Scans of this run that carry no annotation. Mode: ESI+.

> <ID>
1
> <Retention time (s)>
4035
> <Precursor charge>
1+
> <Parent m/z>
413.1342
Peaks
175.003: 5
306.076: 46
323.081: 4
324.086: 6
341.092: 4
341.253: 5
364.718: 3
385.054: 4
385.082: 4
386.067: 10
395.066: 100
395.277: 5
395.779: 15
396.053: 22
396.127: 12
404.283: 40
404.784: 59
405.286: 6

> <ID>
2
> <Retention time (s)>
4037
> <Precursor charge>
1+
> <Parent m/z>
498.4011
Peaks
255.170: 12
337.212: 28
354.238: 23
355.223: 33
368.252: 8
382.234: 26
391.743: 8
409.973: 8
454.347: 10
471.043: 14
480.984: 9
481.104: 22
481.130: 8
481.303: 41
481.339: 100
482.062: 15
482.284: 13
482.343: 25

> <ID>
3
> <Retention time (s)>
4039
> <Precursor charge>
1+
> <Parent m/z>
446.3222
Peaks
225.004: 4
347.850: 93
365.860: 9
375.097: 12
383.087: 15
383.205: 6
401.769: 14
414.080: 33
417.937: 16
419.780: 7
428.008: 5
428.040: 100
428.098: 28
429.003: 17
429.069: 38
430.090: 24
437.330: 8
437.821: 6

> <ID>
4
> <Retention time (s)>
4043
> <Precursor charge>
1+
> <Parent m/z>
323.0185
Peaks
223.039: 2
251.034: 19
295.024: 24
305.028: 11
323.019: 100

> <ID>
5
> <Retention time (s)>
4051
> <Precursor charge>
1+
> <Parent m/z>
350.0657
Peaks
304.025: 10
322.036: 100
350.067: 43

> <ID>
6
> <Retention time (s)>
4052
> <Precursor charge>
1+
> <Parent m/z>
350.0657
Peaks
304.024: 15
322.035: 100
350.066: 53

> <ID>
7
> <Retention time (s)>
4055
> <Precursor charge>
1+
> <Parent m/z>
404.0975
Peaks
285.206: 5
331.746: 4
337.213: 3
338.216: 3
339.218: 13
359.059: 9
360.050: 4
369.238: 6
370.242: 13
371.245: 100
372.247: 25
385.082: 8
385.260: 5
386.066: 25
394.788: 4
395.278: 29

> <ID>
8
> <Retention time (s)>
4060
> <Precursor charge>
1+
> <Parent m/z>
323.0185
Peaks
251.034: 9
295.024: 12
304.024: 66
305.028: 12
323.019: 100

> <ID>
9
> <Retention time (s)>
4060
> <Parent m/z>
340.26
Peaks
210.149: 35
211.152: 4
227.176: 26
228.160: 6
267.723: 5
276.728: 100
277.229: 30
322.035: 5
322.249: 3
331.254: 64
331.756: 26

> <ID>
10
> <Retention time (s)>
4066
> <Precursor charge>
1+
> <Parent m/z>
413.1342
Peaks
175.003: 6
306.076: 41
323.082: 5
341.092: 5
341.253: 7
364.718: 4
385.053: 5
385.081: 4
386.067: 10
395.066: 100
395.127: 4
395.276: 6
395.779: 15
396.068: 23
396.127: 11
404.283: 36
404.785: 61
405.286: 6

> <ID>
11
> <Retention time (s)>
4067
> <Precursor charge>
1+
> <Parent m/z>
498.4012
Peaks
272.196: 10
337.212: 44
354.239: 16
355.223: 19
372.251: 8
382.234: 18
391.743: 13
409.973: 14
439.056: 17
471.043: 12
476.848: 11
480.988: 13
481.103: 29
481.302: 49
481.339: 100
482.062: 17
482.286: 10
482.343: 28

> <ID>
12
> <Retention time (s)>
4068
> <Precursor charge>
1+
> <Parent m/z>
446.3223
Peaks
194.021: 9
340.044: 6
347.849: 87
365.860: 7
383.087: 30
399.927: 19
401.769: 16
414.079: 14
417.938: 29
418.060: 6
428.040: 100
428.097: 15
429.003: 20
429.051: 32
429.069: 35
430.090: 26
437.332: 7
437.824: 11

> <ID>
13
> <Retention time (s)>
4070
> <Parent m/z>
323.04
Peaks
251.034: 15
295.024: 19
304.024: 100
305.028: 16

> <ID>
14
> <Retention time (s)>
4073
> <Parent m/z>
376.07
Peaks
323.018: 16
341.029: 100
359.040: 59

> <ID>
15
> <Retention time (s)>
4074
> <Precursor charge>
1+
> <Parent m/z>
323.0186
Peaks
223.039: 2
251.034: 19
295.024: 24
305.028: 10
323.019: 100

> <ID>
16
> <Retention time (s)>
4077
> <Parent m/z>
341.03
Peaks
210.149: 30
211.152: 3
227.176: 19
228.160: 6
267.723: 4
276.728: 100
277.229: 28
331.254: 59
331.756: 20

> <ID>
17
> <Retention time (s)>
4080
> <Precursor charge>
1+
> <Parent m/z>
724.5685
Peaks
185.913: 6
192.841: 6
366.344: 7
396.412: 6
505.106: 15
506.108: 19
521.600: 7
523.116: 73
524.120: 100
525.443: 7
573.442: 6
670.064: 21
678.497: 9
680.481: 10
686.319: 7
706.160: 9
706.541: 8
719.414: 7

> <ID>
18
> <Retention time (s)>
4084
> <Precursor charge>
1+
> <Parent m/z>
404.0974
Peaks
331.745: 17
332.247: 12
337.214: 11
363.968: 15
370.242: 5
371.243: 9
372.247: 43
373.249: 11
378.040: 16
381.978: 13
387.073: 21
387.098: 33
387.133: 8
387.265: 13
395.278: 100
395.779: 93
396.262: 12
396.284: 28

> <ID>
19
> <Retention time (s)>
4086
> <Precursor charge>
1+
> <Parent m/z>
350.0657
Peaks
304.024: 10
322.034: 100
350.066: 46

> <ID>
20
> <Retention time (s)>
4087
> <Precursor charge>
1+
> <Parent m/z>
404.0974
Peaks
331.746: 7
337.212: 4
339.219: 12
340.220: 3
359.059: 9
360.050: 4
369.238: 6
370.242: 12
371.245: 100
372.247: 24
385.082: 7
385.261: 5
386.067: 17
394.787: 5
395.277: 30

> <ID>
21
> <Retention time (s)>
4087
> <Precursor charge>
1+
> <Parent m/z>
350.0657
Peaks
304.024: 15
322.034: 100
350.066: 53

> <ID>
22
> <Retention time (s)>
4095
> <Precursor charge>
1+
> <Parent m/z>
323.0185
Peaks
251.034: 9
295.024: 11
304.024: 61
305.028: 10
323.019: 100

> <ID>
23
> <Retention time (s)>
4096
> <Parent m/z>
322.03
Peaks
304.024: 100
322.035: 18

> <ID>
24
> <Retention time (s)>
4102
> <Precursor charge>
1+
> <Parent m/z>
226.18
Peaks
180.175: 11
198.185: 3
208.170: 100
226.180: 18

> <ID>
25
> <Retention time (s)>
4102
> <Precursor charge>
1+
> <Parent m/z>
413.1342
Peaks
175.003: 7
306.076: 15
323.081: 4
340.751: 4
341.092: 4
341.252: 3
385.054: 4
386.066: 10
395.066: 100
395.127: 3
395.276: 6
395.779: 13
396.055: 17
396.067: 18
396.128: 8
404.282: 33
404.785: 50
405.287: 4

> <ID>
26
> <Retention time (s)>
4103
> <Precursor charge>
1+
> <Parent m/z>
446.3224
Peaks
340.045: 7
347.849: 92
365.197: 6
380.273: 7
383.087: 17
383.206: 10
401.769: 9
414.079: 7
417.938: 14
418.058: 13
428.040: 100
428.106: 6
429.004: 14
429.053: 36
429.069: 41
430.089: 8
437.331: 8
437.823: 8

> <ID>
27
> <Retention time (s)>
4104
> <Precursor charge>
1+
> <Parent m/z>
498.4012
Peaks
255.170: 12
337.212: 34
354.239: 17
355.223: 29
371.266: 8
372.250: 9
382.234: 21
391.744: 9
471.044: 11
476.847: 8
480.985: 16
481.103: 37
481.302: 38
481.338: 100
482.061: 17
482.108: 9
482.285: 10
482.343: 23

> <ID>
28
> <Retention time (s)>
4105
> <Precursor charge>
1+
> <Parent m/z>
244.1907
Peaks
93.057: 5
108.044: 4
179.047: 7
199.152: 7
209.165: 25
212.128: 5
212.164: 7
226.144: 48
226.180: 100
227.082: 3
227.147: 10
227.176: 23
230.054: 4
230.061: 4
244.188: 4

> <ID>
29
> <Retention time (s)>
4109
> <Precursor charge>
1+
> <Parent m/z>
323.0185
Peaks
223.039: 2
251.034: 18
295.024: 23
305.028: 10
323.019: 100

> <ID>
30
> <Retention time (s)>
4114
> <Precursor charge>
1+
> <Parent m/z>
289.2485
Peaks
73.961: 12
80.050: 13
93.969: 12
93.981: 12
110.055: 15
112.074: 13
125.851: 14
177.813: 14
214.989: 75
218.060: 100
218.072: 30
219.965: 13
245.878: 14
257.158: 79
261.815: 12
261.997: 73
265.186: 12
270.899: 15

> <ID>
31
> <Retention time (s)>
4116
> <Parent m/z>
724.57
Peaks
228.735: 6
228.803: 6
422.924: 6
423.021: 6
503.132: 6
505.106: 14
506.109: 28
523.116: 56
524.119: 100
670.064: 24
678.500: 8
679.114: 12
680.479: 9
699.609: 8
706.201: 10
706.609: 8
707.161: 9
707.505: 12

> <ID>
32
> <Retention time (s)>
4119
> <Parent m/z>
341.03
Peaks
210.149: 30
227.176: 18
228.159: 6
276.728: 100
277.229: 28
331.254: 62
331.756: 20

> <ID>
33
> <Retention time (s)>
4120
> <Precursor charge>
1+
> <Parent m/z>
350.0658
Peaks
304.024: 11
322.034: 100
350.066: 50

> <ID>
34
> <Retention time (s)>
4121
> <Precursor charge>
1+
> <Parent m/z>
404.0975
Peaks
331.746: 7
337.214: 4
338.215: 4
339.218: 16
340.221: 3
359.059: 16
369.239: 6
370.242: 13
371.244: 100
372.247: 38
385.082: 10
385.259: 5
386.067: 19
395.278: 35

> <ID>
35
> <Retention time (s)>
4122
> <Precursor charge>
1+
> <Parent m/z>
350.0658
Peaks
304.024: 16
322.035: 100
350.066: 55

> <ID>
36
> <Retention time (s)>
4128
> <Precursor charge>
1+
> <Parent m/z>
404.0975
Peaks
331.746: 12
332.248: 13
337.212: 8
340.259: 9
363.967: 16
372.248: 42
373.249: 17
376.959: 8
378.040: 14
381.978: 16
387.072: 13
387.097: 33
387.264: 14
387.301: 12
388.070: 8
395.277: 86
395.780: 100
396.283: 27

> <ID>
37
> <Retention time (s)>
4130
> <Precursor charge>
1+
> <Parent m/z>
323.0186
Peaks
251.034: 10
295.024: 13
304.024: 65
305.027: 13
323.019: 100

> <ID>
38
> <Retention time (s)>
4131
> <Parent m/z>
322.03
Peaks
304.024: 100

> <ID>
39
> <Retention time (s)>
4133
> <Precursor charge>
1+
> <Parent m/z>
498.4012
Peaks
244.202: 10
255.170: 9
279.030: 10
337.212: 20
354.237: 20
371.301: 10
391.743: 8
452.029: 30
453.343: 63
469.040: 8
470.040: 91
476.345: 19
480.075: 15
480.128: 66
480.353: 40
480.987: 15
481.102: 32
481.338: 100

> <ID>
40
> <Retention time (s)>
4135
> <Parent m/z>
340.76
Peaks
210.149: 31
227.175: 20
228.159: 6
267.723: 3
276.728: 100
277.229: 25
322.035: 5
331.254: 64
331.756: 19

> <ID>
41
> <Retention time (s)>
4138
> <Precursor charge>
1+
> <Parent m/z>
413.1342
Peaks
175.003: 6
306.076: 10
323.082: 4
341.092: 5
341.253: 9
385.053: 4
385.081: 4
386.066: 9
395.066: 100
395.277: 5
395.779: 14
396.054: 19
396.127: 10
404.282: 33
404.785: 57
405.286: 5

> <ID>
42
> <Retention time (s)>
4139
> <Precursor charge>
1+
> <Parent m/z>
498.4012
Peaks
255.170: 8
337.212: 28
354.239: 14
355.224: 17
382.234: 17
391.743: 10
455.030: 7
471.043: 9
471.353: 7
480.985: 12
481.103: 26
481.302: 33
481.338: 100
482.060: 15
482.102: 6
482.285: 12
482.316: 6
482.343: 16

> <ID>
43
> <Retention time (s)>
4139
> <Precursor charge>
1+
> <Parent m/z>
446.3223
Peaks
347.849: 79
348.850: 5
365.861: 8
383.087: 22
400.044: 7
401.770: 9
412.067: 6
414.063: 5
414.079: 5
417.939: 8
418.055: 9
428.040: 100
428.100: 5
429.002: 10
429.050: 56
429.112: 5
430.090: 12
437.822: 11

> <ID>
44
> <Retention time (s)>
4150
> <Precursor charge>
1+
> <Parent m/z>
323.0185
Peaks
223.039: 2
251.034: 19
295.024: 24
305.028: 11
323.019: 100

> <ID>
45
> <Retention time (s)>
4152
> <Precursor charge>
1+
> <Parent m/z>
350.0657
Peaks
304.024: 11
322.035: 100
350.066: 49

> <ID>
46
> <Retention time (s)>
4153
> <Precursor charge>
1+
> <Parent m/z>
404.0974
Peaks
331.746: 7
337.213: 5
338.216: 4
339.219: 11
359.060: 15
360.051: 4
369.239: 7
370.241: 11
371.245: 100
372.247: 31
385.081: 6
385.259: 5
386.066: 15
395.278: 42

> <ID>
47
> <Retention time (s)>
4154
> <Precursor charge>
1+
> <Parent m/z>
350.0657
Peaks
304.024: 16
322.035: 100
350.066: 57

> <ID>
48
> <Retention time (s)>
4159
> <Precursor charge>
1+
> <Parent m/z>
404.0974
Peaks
323.929: 7
331.746: 12
332.247: 10
333.009: 13
337.212: 10
340.751: 8
360.059: 8
363.967: 15
372.247: 39
373.250: 12
378.040: 19
387.074: 13
387.097: 43
387.265: 8
395.278: 100
395.780: 74
396.263: 11
396.285: 18

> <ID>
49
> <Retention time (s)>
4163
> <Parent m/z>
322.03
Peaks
303.040: 3
304.024: 100
322.035: 22

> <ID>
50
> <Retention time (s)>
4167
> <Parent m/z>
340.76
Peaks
210.149: 28
227.175: 17
228.159: 6
267.722: 3
276.728: 100
277.229: 30
322.034: 6
331.254: 64
331.756: 21

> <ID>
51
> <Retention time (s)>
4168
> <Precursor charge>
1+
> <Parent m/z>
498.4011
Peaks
255.171: 8
337.213: 28
354.240: 17
355.224: 22
371.266: 8
382.236: 20
391.745: 12
471.046: 8
476.852: 11
480.988: 12
481.105: 27
481.305: 37
481.340: 100
482.064: 15
482.111: 9
482.286: 11
482.320: 7
482.345: 20

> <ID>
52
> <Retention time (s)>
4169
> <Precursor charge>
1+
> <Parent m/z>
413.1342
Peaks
175.003: 7
306.076: 10
323.081: 4
340.750: 3
341.092: 4
341.253: 5
385.053: 4
386.066: 11
395.066: 100
395.277: 5
395.779: 15
396.055: 19
396.066: 20
396.128: 10
404.282: 31
404.785: 63
405.286: 4

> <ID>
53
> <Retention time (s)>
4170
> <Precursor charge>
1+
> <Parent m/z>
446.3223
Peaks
340.046: 11
347.850: 100
365.860: 11
383.087: 29
401.065: 7
401.769: 12
412.068: 9
414.079: 9
417.939: 14
418.056: 13
428.040: 100
428.098: 7
429.009: 15
429.049: 29
429.069: 29
430.090: 15
437.330: 9
437.821: 17

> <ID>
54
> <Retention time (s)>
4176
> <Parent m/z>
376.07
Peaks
323.018: 16
341.029: 100
347.066: 4
359.040: 61

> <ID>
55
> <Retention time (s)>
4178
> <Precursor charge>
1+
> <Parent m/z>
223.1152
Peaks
151.058: 7
163.058: 100
172.125: 15
177.073: 34
205.105: 64
223.115: 6

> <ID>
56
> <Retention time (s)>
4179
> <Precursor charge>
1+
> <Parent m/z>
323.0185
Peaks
223.039: 2
251.034: 18
295.024: 23
305.028: 11
323.019: 100

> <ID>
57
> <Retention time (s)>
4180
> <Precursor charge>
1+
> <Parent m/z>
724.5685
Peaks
319.772: 6
410.393: 6
443.189: 6
504.784: 6
505.101: 15
506.105: 35
515.885: 6
523.113: 52
524.117: 100
639.330: 6
661.109: 12
670.062: 29
678.494: 6
679.122: 12
706.107: 7
706.154: 14
706.455: 6
707.081: 8

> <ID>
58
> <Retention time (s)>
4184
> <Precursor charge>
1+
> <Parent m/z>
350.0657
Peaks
304.024: 11
321.051: 3
322.035: 100
350.066: 54

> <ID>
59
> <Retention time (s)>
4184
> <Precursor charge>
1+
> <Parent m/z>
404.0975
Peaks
331.746: 7
337.211: 4
339.218: 13
340.221: 4
359.059: 13
369.238: 7
370.242: 12
371.244: 100
372.247: 28
385.081: 4
385.260: 5
386.067: 10
395.278: 32

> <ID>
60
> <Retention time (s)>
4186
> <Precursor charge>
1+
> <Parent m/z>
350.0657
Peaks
304.024: 17
322.034: 100
323.038: 4
350.066: 56

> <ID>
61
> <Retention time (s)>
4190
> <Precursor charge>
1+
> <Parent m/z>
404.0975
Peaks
331.746: 12
332.248: 12
333.009: 9
347.740: 11
360.057: 8
363.967: 14
371.246: 8
372.247: 32
373.250: 14
378.042: 9
381.977: 10
387.072: 13
387.098: 28
387.134: 10
395.277: 100
395.779: 95
396.283: 23
404.103: 8

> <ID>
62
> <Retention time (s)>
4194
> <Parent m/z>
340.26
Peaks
210.149: 33
211.152: 3
227.176: 24
228.160: 6
267.723: 4
276.728: 100
277.229: 28
322.035: 5
331.254: 66
331.756: 24

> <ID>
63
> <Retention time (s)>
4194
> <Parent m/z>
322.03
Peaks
303.040: 3
304.024: 100
322.035: 27

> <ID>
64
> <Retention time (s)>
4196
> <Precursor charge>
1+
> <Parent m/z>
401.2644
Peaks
210.149: 5
227.175: 3
228.159: 4
242.175: 8
337.212: 40
369.238: 100
383.254: 6
401.265: 12

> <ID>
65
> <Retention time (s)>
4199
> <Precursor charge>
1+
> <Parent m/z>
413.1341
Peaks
175.003: 5
306.076: 6
341.092: 4
341.253: 6
364.718: 3
385.053: 4
385.082: 5
386.067: 9
395.066: 100
395.127: 3
395.276: 4
395.779: 13
396.068: 21
396.128: 15
404.283: 38
404.785: 57
405.286: 7

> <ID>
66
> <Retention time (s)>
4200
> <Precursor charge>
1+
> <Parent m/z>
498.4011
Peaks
255.171: 14
337.212: 32
354.238: 20
355.223: 22
382.234: 17
386.265: 12
391.744: 17
392.245: 7
471.045: 10
471.352: 9
480.984: 17
481.103: 35
481.302: 37
481.338: 100
482.062: 18
482.109: 8
482.284: 13
482.343: 25

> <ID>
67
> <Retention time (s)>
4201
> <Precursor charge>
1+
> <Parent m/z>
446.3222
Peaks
340.045: 10
347.849: 100
350.085: 9
351.070: 8
383.087: 29
399.927: 13
401.079: 8
401.107: 8
401.769: 13
402.080: 43
417.938: 24
418.055: 9
428.040: 79
429.004: 21
429.070: 35
430.090: 11
437.330: 9
437.823: 10

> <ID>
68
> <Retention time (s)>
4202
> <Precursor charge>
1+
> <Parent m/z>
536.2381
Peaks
167.047: 6
177.068: 10
241.040: 6
241.084: 11
251.105: 42
269.071: 10
269.116: 6
307.131: 9
325.141: 51
333.087: 8
343.108: 11
361.118: 16
368.077: 27
417.145: 21
435.155: 16
491.109: 21
491.181: 100
518.033: 6

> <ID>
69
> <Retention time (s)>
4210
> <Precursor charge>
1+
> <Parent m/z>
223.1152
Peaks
151.058: 6
163.058: 100
172.125: 13
177.073: 33
205.105: 65

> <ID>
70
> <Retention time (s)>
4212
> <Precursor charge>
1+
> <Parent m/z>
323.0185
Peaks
223.039: 2
251.034: 18
295.024: 22
305.028: 11
323.019: 100

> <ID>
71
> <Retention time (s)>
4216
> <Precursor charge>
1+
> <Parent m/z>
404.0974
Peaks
331.746: 6
337.212: 4
338.216: 3
339.218: 14
359.060: 18
369.239: 6
370.242: 15
371.245: 100
372.247: 28
385.081: 4
386.066: 11
394.786: 3
395.278: 32

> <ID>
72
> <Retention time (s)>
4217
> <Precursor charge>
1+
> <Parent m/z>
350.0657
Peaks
304.024: 12
322.034: 100
350.066: 49

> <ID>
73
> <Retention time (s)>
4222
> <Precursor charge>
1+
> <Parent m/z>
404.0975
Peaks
208.003: 6
323.929: 7
327.133: 6
331.747: 10
337.209: 8
347.741: 8
363.966: 10
372.247: 33
373.251: 17
378.039: 16
387.072: 14
387.097: 43
387.137: 10
387.265: 10
395.278: 97
395.780: 100
396.282: 26
404.101: 7

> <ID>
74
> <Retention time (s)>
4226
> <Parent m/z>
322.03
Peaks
303.040: 3
304.024: 100
322.035: 25

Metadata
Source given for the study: environmental samples
Instrument: LTQ Orbitrap Velos Pro
This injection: health: hydraulic fracturing unimpacted; treatment: DBNPA biocide; setting: East Elk stream; microcosm type: abiotic; material: stream water; time: day 14
Title: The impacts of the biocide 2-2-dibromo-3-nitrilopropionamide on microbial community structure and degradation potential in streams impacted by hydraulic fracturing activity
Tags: DBNPA, small molecule, bromine, stream water, fracking, metabolite
Repository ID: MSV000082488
